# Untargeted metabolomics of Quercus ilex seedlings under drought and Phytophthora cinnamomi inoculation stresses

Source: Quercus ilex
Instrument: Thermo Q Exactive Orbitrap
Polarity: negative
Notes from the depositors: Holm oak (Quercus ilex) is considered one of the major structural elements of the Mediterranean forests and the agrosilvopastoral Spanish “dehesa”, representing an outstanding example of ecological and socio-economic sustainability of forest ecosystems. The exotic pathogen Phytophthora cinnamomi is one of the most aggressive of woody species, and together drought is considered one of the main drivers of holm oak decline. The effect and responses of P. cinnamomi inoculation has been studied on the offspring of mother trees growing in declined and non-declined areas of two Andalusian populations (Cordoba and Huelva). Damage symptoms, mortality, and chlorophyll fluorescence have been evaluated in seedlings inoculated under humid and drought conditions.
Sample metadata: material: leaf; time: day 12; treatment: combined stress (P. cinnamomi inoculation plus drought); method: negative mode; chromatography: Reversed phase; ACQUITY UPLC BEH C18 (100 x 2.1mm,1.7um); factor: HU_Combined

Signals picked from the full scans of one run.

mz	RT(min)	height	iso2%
577.135	4.87	1.0e6	-
201.113	4.88	6.3e6	-
247.119	4.88	1.4e6	-
409.150	4.88	1.1e6	-
287.056	4.88	6.3e6	-
113.989	4.88	6.0e6	-
365.181	4.88	2.5e6	-
349.150	4.89	2.3e6	-
363.108	4.89	9.5e5	-
391.161	4.89	8.2e5	-
295.118	4.89	1.4e6	-
545.208	4.89	7.6e5	-
112.981	4.90	1.8e6	-
659.198	4.90	8.8e5	-
355.103	4.90	2.1e6	-
477.031	4.90	1.2e6	-
427.182	4.91	2.4e6	-
583.182	4.91	1.2e6	-
285.132	4.91	3.9e6	-
172.098	4.91	2.7e6	-
85.066	4.91	1.3e6	-
275.994	4.91	9.8e5	-
455.177	4.91	9.5e5	-
261.029	4.91	9.4e5	-
229.048	4.92	4.1e6	-
251.030	4.92	3.4e6	-
78.959	4.92	2.8e6	-
267.046	4.92	1.3e6	-
673.271	4.92	1.1e6	-
519.208	4.92	8.9e5	-
379.114	4.92	7.5e5	-
541.193	4.92	6.1e6	9
587.198	4.92	2.7e6	7
327.108	4.92	1.1e6	-
639.170	4.92	1.1e6	-
259.119	4.92	9.9e5	-
539.177	4.93	4.4e6	-
110.976	4.93	1.8e6	-
405.130	4.93	1.7e6	9
400.151	4.93	1.2e6	-
573.067	4.93	1.0e6	-
627.172	4.93	9.7e5	-
363.166	4.93	9.4e5	-
360.109	4.93	9.1e5	-
443.156	4.94	3.4e6	-
377.182	4.94	2.2e6	-
100.934	4.94	2.5e6	-
406.165	4.94	2.0e6	-
351.129	4.94	1.8e6	-
375.166	4.94	1.4e6	-
372.109	4.94	1.0e6	-
563.234	4.95	1.4e6	-
355.055	4.95	1.0e6	-
385.044	4.95	8.9e5	-
579.229	4.95	8.2e5	-
588.065	4.95	9.9e5	-
483.114	4.95	9.5e5	-
543.041	4.96	2.4e6	-
571.203	4.96	2.0e6	-
110.976	4.96	1.9e6	-
525.161	4.96	1.0e6	-
199.098	4.97	5.3e6	-
271.119	4.97	1.6e6	-
245.103	4.97	1.4e6	-
493.193	4.97	6.4e6	-
313.056	4.97	4.9e6	2
275.020	4.97	1.5e6	-
197.045	4.97	1.5e6	-
131.067	4.97	8.5e5	-
131.076	4.98	8.9e5	-
531.039	4.98	1.1e6	-
321.072	4.98	9.1e5	-
441.083	4.99	4.9e6	5
299.090	4.99	2.6e6	-
927.111	4.99	1.4e6	16
273.004	4.99	8.8e5	-
355.173	4.99	8.5e5	-
689.212	4.99	8.0e5	-
631.094	4.99	8.8e6	8
391.103	4.99	8.0e6	3
269.101	4.99	4.1e6	-
407.110	4.99	2.1e6	-
315.106	4.99	1.1e6	-
489.080	4.99	1.0e6	-
467.120	4.99	8.2e5	-
219.124	4.99	7.9e5	-
100.934	5.00	2.9e6	-
305.124	5.00	2.6e6	-
497.170	5.00	1.7e6	-
505.097	5.00	1.3e6	-
437.109	5.00	1.0e6	-
485.188	5.00	9.6e5	-
471.171	5.00	8.8e5	-
281.139	5.00	8.6e6	2
448.182	5.00	2.5e6	-
817.386	5.00	2.4e6	15
503.122	5.00	2.2e6	8
551.151	5.00	1.6e6	-
667.333	5.00	1.2e6	-
215.092	5.01	1.4e6	-
110.976	5.02	2.0e6	-
529.250	5.02	1.4e6	-
573.067	5.02	1.4e6	-
495.151	5.02	1.3e6	-
537.173	5.02	1.0e6	-
165.055	5.02	9.1e5	-
287.150	5.02	4.7e6	-
565.117	5.02	3.5e6	6
481.172	5.02	3.0e6	-
487.102	5.02	1.1e6	49
549.102	5.02	9.2e5	-
553.156	5.03	1.0e6	-
366.119	5.03	7.8e6	2
539.177	5.03	4.0e6	7
405.130	5.03	3.9e6	5
523.182	5.03	2.0e6	-
407.062	5.03	1.7e6	-
307.080	5.03	9.1e5	-
119.050	5.04	9.0e6	-
100.934	5.04	3.2e6	-
78.959	5.04	3.0e6	-
257.103	5.04	2.3e6	-
125.024	5.04	2.0e6	-
391.161	5.04	1.3e6	-
175.097	5.04	1.2e6	-
397.171	5.04	9.5e5	-
361.140	5.04	1.5e6	-
305.030	5.05	1.9e6	-
553.192	5.05	8.5e5	-
567.168	5.05	1.1e6	-
395.192	5.05	8.1e5	-
113.989	5.06	6.9e6	-
169.014	5.06	1.8e6	-
539.060	5.06	1.5e6	-
583.185	5.06	1.2e6	-
477.059	5.06	1.1e6	30
509.070	5.06	7.8e5	-
385.114	5.07	4.7e6	-
555.075	5.07	2.6e6	-
613.192	5.07	1.9e6	-
451.218	5.07	9.6e5	-
447.187	5.07	8.4e5	-
491.154	5.07	4.0e6	3
429.153	5.07	1.6e6	36
393.176	5.07	1.4e6	-
463.052	5.08	6.4e6	-
507.169	5.08	4.2e6	5
247.025	5.08	1.3e6	-
525.197	5.08	1.2e6	11
133.014	5.08	7.9e5	-
469.075	5.08	3.8e6	5
161.024	5.08	2.3e6	-
765.282	5.08	1.5e6	-
379.114	5.08	1.2e6	-
491.057	5.08	1.1e6	-
485.091	5.08	1.0e6	-
571.203	5.08	9.3e5	-
743.204	5.08	9.2e5	-
295.082	5.08	8.3e5	-
507.073	5.08	7.9e5	-
541.133	5.09	1.0e6	-
215.092	5.09	3.8e6	-
285.134	5.09	1.5e6	-
429.083	5.09	1.0e6	-
511.143	5.10	9.7e5	-
110.976	5.10	2.0e6	-
275.114	5.10	1.0e6	-
499.180	5.11	2.7e6	-
199.098	5.11	2.7e6	-
483.164	5.11	1.2e6	-
421.163	5.11	8.2e5	-
601.214	5.11	1.4e6	-
433.209	5.11	1.2e6	-
591.151	5.12	5.4e6	7
248.960	5.12	5.3e6	-
235.926	5.12	2.1e6	-
433.114	5.13	3.5e6	-
293.101	5.13	2.2e6	-
323.090	5.13	1.2e6	-
339.106	5.13	1.1e6	-
451.103	5.13	9.4e5	-
347.077	5.13	9.2e5	-
193.048	5.13	8.1e5	-
171.066	5.14	6.1e6	-
127.076	5.14	3.8e6	-
493.135	5.14	1.5e6	-
100.934	5.14	3.6e6	-
112.982	5.14	2.3e6	-
110.976	5.14	2.1e6	-
421.172	5.14	8.7e5	-
529.154	5.15	4.9e6	6
513.138	5.15	4.2e6	5
423.187	5.15	2.4e6	-
451.138	5.15	1.9e6	29
415.160	5.15	1.1e6	-
495.208	5.15	9.5e5	-
627.229	5.16	2.8e6	7
581.223	5.16	1.3e6	-
453.177	5.16	9.0e5	-
206.082	5.16	7.0e6	-
563.234	5.16	2.3e6	8
389.124	5.16	1.9e6	-
487.101	5.16	1.4e6	-
483.091	5.16	1.1e6	-
517.228	5.16	8.9e5	-
503.117	5.17	2.3e6	6
630.038	5.17	2.1e6	-
453.101	5.17	1.6e6	-
599.201	5.17	1.1e6	-
333.155	5.17	9.8e5	-
477.104	5.17	8.2e5	-
110.976	5.17	2.0e6	-
668.036	5.17	1.6e6	-
577.147	5.17	1.4e6	10
625.141	5.17	1.3e6	-
537.198	5.18	2.7e6	-
301.119	5.18	7.4e6	-
401.182	5.18	7.2e6	3
521.177	5.18	2.5e6	-
227.129	5.18	1.5e6	-
469.169	5.18	1.3e6	-
441.161	5.18	9.6e5	-
465.104	5.18	8.3e5	-
285.134	5.19	1.2e6	-
182.082	5.19	1.0e6	-
100.934	5.19	3.6e6	-
477.068	5.19	2.2e6	-
337.093	5.20	2.3e6	-
317.103	5.20	1.6e6	-
555.075	5.20	8.2e5	-
497.130	5.20	5.5e6	6
441.083	5.20	3.1e6	-
215.092	5.20	2.3e6	-
611.123	5.20	1.6e6	-
427.182	5.20	1.5e6	-
267.085	5.20	1.0e6	-
167.035	5.21	1.3e6	-
195.066	5.21	1.1e6	-
113.989	5.21	7.0e6	-
417.044	5.21	5.3e6	3
371.038	5.21	9.4e5	-
451.124	5.21	9.0e5	-
463.147	5.21	8.9e5	-
398.088	5.21	8.4e5	-
363.120	5.22	7.2e6	4
401.028	5.22	9.3e5	-
301.036	5.22	9.0e5	-
233.043	5.23	2.3e6	-
377.181	5.23	1.4e6	-
147.045	5.23	1.2e6	-
263.032	5.23	1.1e6	-
271.155	5.23	1.0e6	-
499.240	5.23	1.4e6	-
409.135	5.25	7.1e6	4
357.061	5.25	3.0e6	-
471.054	5.25	1.3e6	-
403.067	5.25	1.1e6	-
597.219	5.25	8.3e5	-
78.959	5.25	3.2e6	-
259.166	5.25	2.4e6	-
549.172	5.25	1.6e6	-
371.135	5.25	1.2e6	-
433.114	5.26	3.3e6	-
441.161	5.26	2.4e6	-
413.145	5.26	2.4e6	-
119.050	5.26	2.3e6	-
231.027	5.26	1.9e6	-
171.066	5.26	1.1e6	-
282.999	5.26	8.3e5	-
271.116	5.26	4.3e6	-
100.934	5.26	4.1e6	-
301.106	5.26	2.4e6	-
391.161	5.26	1.4e6	-
216.928	5.26	1.1e6	-
323.088	5.26	1.0e6	-
477.104	5.26	9.1e5	-
110.976	5.27	2.3e6	-
317.121	5.27	1.5e6	-
447.151	5.27	1.1e6	-
170.985	5.27	1.7e6	30
361.140	5.27	1.7e6	-
186.113	5.28	5.4e6	-
495.151	5.28	1.1e6	56
427.182	5.28	1.5e6	-
327.108	5.28	9.1e5	-
269.101	5.29	2.7e6	-
393.156	5.29	2.1e6	-
605.166	5.29	1.8e6	9
315.106	5.29	1.6e6	-
299.090	5.29	1.5e6	-
305.160	5.29	1.2e6	-
198.936	5.29	1.2e6	-
415.125	5.29	1.8e6	-
449.109	5.29	1.8e6	15
387.091	5.29	1.7e6	-
465.176	5.29	1.6e6	-
601.214	5.29	1.3e6	-
419.171	5.29	1.1e6	35
175.025	5.30	1.9e6	-
365.145	5.30	1.1e6	-
289.083	5.30	1.7e6	-
387.060	5.30	1.6e6	-
499.180	5.30	1.5e6	-
483.164	5.30	8.0e5	-
357.070	5.31	1.2e6	-
481.135	5.31	9.2e5	-
537.198	5.31	6.5e6	7
593.076	5.31	1.4e6	14
577.060	5.31	1.2e6	-
433.041	5.31	1.2e6	-
138.020	5.31	1.1e6	-
591.133	5.32	5.1e6	-
547.070	5.32	2.1e6	-
147.045	5.32	1.7e6	-
444.094	5.32	8.7e5	-
387.166	5.32	4.8e6	3
521.177	5.32	3.6e6	7
501.159	5.32	9.5e5	-
407.135	5.32	9.3e5	-
433.209	5.32	7.8e5	-
193.051	5.33	4.5e6	-
204.067	5.34	1.2e6	-
363.130	5.34	9.8e5	-
113.989	5.35	7.5e6	-
521.202	5.35	9.0e5	-
401.182	5.35	8.5e6	3
567.208	5.35	4.2e6	7
469.169	5.35	8.5e5	-
414.062	5.36	1.7e6	-
331.122	5.36	1.4e6	-
517.192	5.36	1.4e6	-
211.061	5.36	1.2e6	-
787.267	5.36	9.5e5	-
142.975	5.36	8.3e5	-
415.161	5.36	8.0e5	-
259.111	5.36	7.2e6	32
461.167	5.36	7.2e6	-
164.957	5.36	6.7e6	-
100.934	5.36	6.4e6	-
321.111	5.36	5.0e6	3
110.976	5.36	4.1e6	-
117.929	5.36	2.5e6	-
509.223	5.36	1.7e6	-
551.212	5.36	1.2e6	-
553.175	5.36	1.2e6	-
114.934	5.36	1.2e6	-
549.172	5.37	5.1e6	7
130.944	5.37	3.9e6	-
597.219	5.37	3.6e6	10
377.181	5.37	2.5e6	-
537.160	5.37	1.0e6	-
597.162	5.37	1.0e6	-
513.138	5.37	7.6e5	-
449.073	5.37	1.1e6	-
529.154	5.37	1.0e6	-
363.145	5.38	7.2e6	-
879.215	5.38	7.6e5	-
413.218	5.39	3.8e6	-
641.136	5.39	3.7e6	8
78.959	5.39	2.4e6	-
235.022	5.39	1.5e6	-
112.982	5.39	2.4e6	-
555.208	5.39	1.1e6	-
123.045	5.39	9.5e5	-
673.216	5.39	8.5e5	-
157.050	5.40	7.8e6	-
363.120	5.40	6.6e6	4
129.056	5.40	3.0e6	-
287.054	5.40	2.6e6	-
309.036	5.40	2.2e6	-
325.051	5.40	1.6e6	-
575.270	5.40	8.8e5	-
319.034	5.40	7.6e5	-
115.040	5.41	7.4e6	-
499.180	5.41	1.8e6	-
261.134	5.41	1.7e6	-
427.182	5.41	1.6e6	-
401.143	5.41	1.5e6	-
507.150	5.41	7.5e6	5
375.166	5.41	3.4e6	-
453.101	5.41	3.0e6	-
483.091	5.41	2.2e6	-
493.193	5.41	1.7e6	12
505.193	5.42	4.3e6	-
377.124	5.42	2.4e6	-
373.054	5.42	1.9e6	-
413.145	5.42	1.6e6	-
433.114	5.42	3.0e6	-
227.129	5.42	2.0e6	-
539.214	5.42	1.2e6	-
467.167	5.42	8.7e5	-
621.143	5.44	2.0e6	-
305.114	5.44	3.3e6	-
421.114	5.44	1.7e6	-
275.104	5.44	9.5e5	-
551.213	5.45	6.6e6	8
271.116	5.45	1.9e6	-
649.190	5.45	1.8e6	-
535.107	5.45	1.8e6	-
619.201	5.45	1.5e6	-
